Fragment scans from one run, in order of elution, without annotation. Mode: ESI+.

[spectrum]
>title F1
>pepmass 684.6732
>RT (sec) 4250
# M/Z,norm. int. [%]
269.3172,25
297.2719,17
298.3330,21
299.1575,18
340.9533,21
342.0072,16
355.0525,22
356.0657,21
424.4437,54
425.4934,35
429.2872,81
430.1012,100
439.4514,29
452.5169,43
453.5395,51
666.9140,20
667.7177,48
668.6783,26

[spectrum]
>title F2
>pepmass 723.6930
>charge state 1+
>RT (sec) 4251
# M/Z,norm. int. [%]
361.3287,28
364.3152,81
468.3790,10
494.3635,10
523.4736,7
561.7008,14
583.5753,11
591.5748,7
599.5834,17
600.6644,20
625.9750,12
626.7330,22
678.6879,8
679.9008,7
681.5946,100
705.7390,24
706.7388,80
707.5631,39

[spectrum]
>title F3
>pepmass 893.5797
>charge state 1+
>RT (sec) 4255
# M/Z,norm. int. [%]
313.3477,2
333.3917,2
340.0449,11
431.2804,4
501.5502,64
502.4575,2
519.6550,100
563.5647,2
588.4897,3
637.1307,3
650.6449,2
768.9167,2
808.7538,3
836.7273,3
850.5966,4
874.8833,8
875.9058,11
876.6388,8

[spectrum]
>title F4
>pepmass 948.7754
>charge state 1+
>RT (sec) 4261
# M/Z,norm. int. [%]
341.3658,19
451.4666,18
479.5535,43
507.5930,35
535.6569,23
549.5839,27
563.6173,13
603.6288,90
605.7313,11
627.5718,96
647.5747,11
664.2185,10
763.5706,16
815.7994,21
888.8257,10
913.9071,16
930.8633,28
931.8739,100

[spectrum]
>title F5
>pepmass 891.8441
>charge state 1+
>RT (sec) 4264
# M/Z,norm. int. [%]
297.2028,48
312.1468,63
343.4163,29
396.4174,34
532.5688,57
533.5117,42
549.7601,42
553.6313,48
569.3403,29
573.6322,42
587.5753,61
621.6700,100
635.6873,74
639.3065,42
663.5573,32
689.0247,30
798.8857,30
873.0869,38

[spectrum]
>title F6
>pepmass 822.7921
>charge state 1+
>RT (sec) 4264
# M/Z,norm. int. [%]
95.0856,30
101.9441,17
144.1556,16
153.8956,16
158.1486,19
184.0732,37
271.1043,21
307.9689,18
313.2656,17
324.1416,18
341.8193,16
412.8499,21
439.8381,17
455.2075,15
523.4782,21
538.7688,20
549.4864,100
551.5010,70

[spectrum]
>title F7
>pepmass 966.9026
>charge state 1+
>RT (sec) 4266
# M/Z,norm. int. [%]
535.5518,15
684.5044,17
709.3834,29
710.4854,66
742.8141,18
783.0946,20
804.6155,18
838.7599,15
846.9059,18
879.3480,51
903.9312,17
906.8163,32
909.8130,21
910.9562,48
939.2083,16
948.1395,83
949.0244,100
949.9933,32

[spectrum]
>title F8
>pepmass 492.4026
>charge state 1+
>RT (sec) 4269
# M/Z,norm. int. [%]
137.1045,54
164.1914,57
193.9980,26
236.2128,34
241.1552,14
295.1759,38
296.1884,75
306.2715,68
319.3800,72
348.2768,65
394.1584,32
403.2811,100
418.3415,19
435.3205,27
437.2307,67
439.4454,33
457.3721,79
474.4566,44

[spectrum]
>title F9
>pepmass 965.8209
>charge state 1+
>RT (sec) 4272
# M/Z,norm. int. [%]
311.3223,65
415.2422,24
514.5469,27
657.6976,22
681.5601,17
683.4686,26
790.4438,25
825.0178,18
840.1285,18
850.9747,21
877.7712,21
905.8350,19
909.8547,54
920.8557,22
923.1816,35
947.1090,50
947.9377,100
949.0181,47

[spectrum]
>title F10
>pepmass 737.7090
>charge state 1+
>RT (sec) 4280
# M/Z,norm. int. [%]
95.9546,3
105.9517,3
184.0728,100
185.0764,34
186.0769,28
301.0790,3
319.3001,3
361.3543,3

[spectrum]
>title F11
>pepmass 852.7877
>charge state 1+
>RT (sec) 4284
# M/Z,norm. int. [%]
550.5583,2
551.6034,20
552.5768,58
553.5645,60
577.5751,23
578.5942,87
579.5687,100
580.5574,2
581.5804,2
834.8501,1
835.7979,18

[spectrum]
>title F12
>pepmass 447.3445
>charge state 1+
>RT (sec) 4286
# M/Z,norm. int. [%]
99.0716,9
141.0459,69
148.9689,8
167.0147,1
286.9847,2
289.1223,100
307.1792,32
402.3341,1
429.3708,5
431.2413,3

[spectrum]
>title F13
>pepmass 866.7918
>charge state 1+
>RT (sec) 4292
# M/Z,norm. int. [%]
263.2080,18
268.9859,17
312.3468,28
438.7494,29
452.4212,28
453.4801,17
480.6776,18
526.4792,19
537.5975,100
538.4873,31
595.8389,36
609.5117,28
632.6125,24
683.5280,31
807.6110,18
838.5038,27
849.1445,30
850.0035,17

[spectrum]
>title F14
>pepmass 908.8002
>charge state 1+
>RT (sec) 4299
# M/Z,norm. int. [%]
329.3113,3
597.5460,4
598.5972,4
599.5466,11
600.5490,15
601.6322,9
602.5873,11
603.6757,10
604.6157,5
623.5255,31
624.5900,34
625.5206,100
626.5511,77
627.5779,16
628.6348,15
651.5192,29
652.6265,21
890.8184,5

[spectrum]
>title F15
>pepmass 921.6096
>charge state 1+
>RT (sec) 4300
# M/Z,norm. int. [%]
277.2778,2
305.3675,3
339.9886,8
347.3609,2
442.9532,2
445.2026,2
529.6436,47
547.5708,100
637.6038,3
643.5460,3
650.6155,2
669.2501,4
782.4503,2
836.6920,8
895.3005,2
902.8126,6
903.8822,17
904.6685,13

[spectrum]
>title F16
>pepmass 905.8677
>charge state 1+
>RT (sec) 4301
# M/Z,norm. int. [%]
390.1660,6
556.7068,5
597.5552,10
599.5681,13
601.6281,20
602.5568,14
603.6162,10
605.5731,7
621.5056,5
623.4254,71
625.5811,100
627.6350,21
649.5301,6
650.7120,34
651.6610,34
888.4645,10
889.0796,12
905.8633,75

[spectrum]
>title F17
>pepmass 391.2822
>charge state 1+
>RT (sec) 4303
# M/Z,norm. int. [%]
113.0772,26
148.9640,89
166.9543,18
259.9698,2
261.1801,20
279.1023,100
373.2568,4
374.1530,1

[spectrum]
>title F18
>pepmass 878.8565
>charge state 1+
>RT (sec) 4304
# M/Z,norm. int. [%]
423.4661,26
451.4742,15
465.5019,18
493.4654,30
521.5493,15
553.5773,17
575.5938,15
576.5452,51
577.5374,71
578.5507,69
579.6132,100
580.5602,51
581.6456,58
603.6248,14
604.5799,58
605.6240,70
607.6816,20
861.8467,49

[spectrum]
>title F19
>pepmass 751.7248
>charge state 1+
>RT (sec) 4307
# M/Z,norm. int. [%]
193.1545,24
364.2360,26
473.3221,54
480.4098,31
484.3630,56
531.7810,29
596.7130,25
603.1601,28
609.6600,29
613.4861,27
627.4368,27
628.8138,100
648.4741,72
654.6699,33
690.6531,44
709.2223,30
723.1429,46
746.4805,23

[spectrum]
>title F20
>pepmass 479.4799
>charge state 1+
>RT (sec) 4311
# M/Z,norm. int. [%]
111.0648,1
153.0081,2
167.1090,2
209.1927,2
219.1671,1
223.1980,2
265.2028,2
293.3306,2
321.2939,2
387.3520,5
389.4673,4
405.4123,19
407.4629,4
419.2643,1
425.4215,100
426.4560,8
461.3638,5
462.4183,2

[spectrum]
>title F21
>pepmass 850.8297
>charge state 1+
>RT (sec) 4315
# M/Z,norm. int. [%]
451.4738,3
465.4577,3
479.6672,4
493.3136,7
549.5244,9
551.5737,84
552.3801,9
577.5608,100
578.7797,3
579.5948,12
600.4872,3
602.3511,3
682.3068,3
715.8378,12
718.1517,4
832.6525,14
833.8433,22
834.4751,4

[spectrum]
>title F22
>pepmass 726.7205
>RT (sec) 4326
# M/Z,norm. int. [%]
95.0852,31
106.8561,29
109.1000,29
216.0752,26
264.2680,55
283.2632,51
284.2658,69
311.2936,56
312.2956,100
313.2967,34
326.3070,33
339.3221,27
363.2869,54
424.4267,38
452.4551,68
453.4572,73
476.2997,27
481.4881,49

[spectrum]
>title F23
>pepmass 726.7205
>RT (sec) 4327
# M/Z,norm. int. [%]
283.2209,38
284.2357,46
311.2356,49
312.2932,70
313.3590,37
339.3050,24
340.3144,45
341.3105,21
424.4446,58
425.4361,41
438.4363,18
451.4755,31
452.4706,91
453.5220,100
466.5237,24
479.5524,22
480.5153,79
481.5298,89

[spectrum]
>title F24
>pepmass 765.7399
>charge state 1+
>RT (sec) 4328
# M/Z,norm. int. [%]
214.9093,17
431.1757,24
436.0618,16
451.4434,27
452.5479,16
453.4667,25
468.4153,16
501.3512,57
527.8550,24
624.5383,43
627.6569,21
641.4355,27
667.4886,100
677.8239,28
707.0475,41
719.3729,65
746.8759,54
747.7098,17

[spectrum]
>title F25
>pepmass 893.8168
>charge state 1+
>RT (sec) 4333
# M/Z,norm. int. [%]
423.4497,26
453.2433,31
508.4315,20
550.5117,27
555.3042,23
641.3906,22
642.4017,21
649.7039,33
671.4792,25
712.8317,26
719.7462,28
726.8977,21
783.6997,25
830.8767,25
845.8015,27
853.8881,18
877.1061,84
877.9600,100

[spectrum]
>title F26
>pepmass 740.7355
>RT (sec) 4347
# M/Z,norm. int. [%]
297.2332,40
298.2457,45
325.2417,43
326.2906,76
327.2988,38
353.3221,46
354.3223,77
355.3384,38
423.4278,41
424.4258,79
425.4630,61
452.4518,100
453.4788,89
466.4649,39
467.4746,40
480.5108,83
481.4741,97
599.5283,58

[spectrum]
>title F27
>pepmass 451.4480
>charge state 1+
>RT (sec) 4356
# M/Z,norm. int. [%]
111.0786,7
137.0742,6
283.2907,6
307.2913,7
339.1666,6
349.1340,7
359.4114,11
377.4619,22
379.4121,17
391.1809,8
392.1277,8
393.2798,12
397.3936,100
398.3202,9
405.6888,14
415.2632,12
433.2819,95
434.2971,29

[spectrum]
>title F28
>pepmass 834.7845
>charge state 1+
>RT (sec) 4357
# M/Z,norm. int. [%]
184.0435,100
222.9937,8
466.4777,7
578.4994,10
579.4506,19
581.1891,8
604.8079,6
649.4453,16
651.8551,9
652.5602,7
747.1771,8
771.1108,11
774.7626,16
775.7572,26
791.5188,12
798.8508,14
816.9575,18
817.7952,20

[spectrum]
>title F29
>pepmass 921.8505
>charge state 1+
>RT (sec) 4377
# M/Z,norm. int. [%]
465.3891,6
522.4515,10
535.5870,8
538.6345,6
593.6334,6
594.6890,6
619.8135,6
622.6699,11
648.8072,7
650.6453,16
661.6254,12
662.6740,7
676.8126,7
836.9022,7
838.9313,13
903.8860,12
904.6373,23
921.8464,100

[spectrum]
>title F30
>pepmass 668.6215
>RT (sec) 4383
# M/Z,norm. int. [%]
283.2616,66
300.6699,14
311.3044,77
355.3134,13
396.3083,13
403.3233,15
414.9192,25
430.3882,12
443.3508,11
480.3643,12
552.5124,16
591.9213,13
608.4014,46
610.5803,17
623.6838,18
643.7563,24
650.6321,100
651.3661,14

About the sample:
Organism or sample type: Mus musculus
Acquired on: LTQ Orbitrap Velos
Study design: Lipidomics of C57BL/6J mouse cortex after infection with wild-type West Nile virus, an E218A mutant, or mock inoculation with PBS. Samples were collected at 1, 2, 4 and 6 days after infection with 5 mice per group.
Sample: method: LC-MS/MS lipidomics, positive mode, C18 150 mm; treatment: wild-type West Nile virus; time: 4 days; extract: MPLEx chloroform/methanol, lipid phase; strain: C57BL/6J; material: brain cortex
Dataset: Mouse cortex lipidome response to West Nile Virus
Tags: omics, lipidomics, WNV
MassIVE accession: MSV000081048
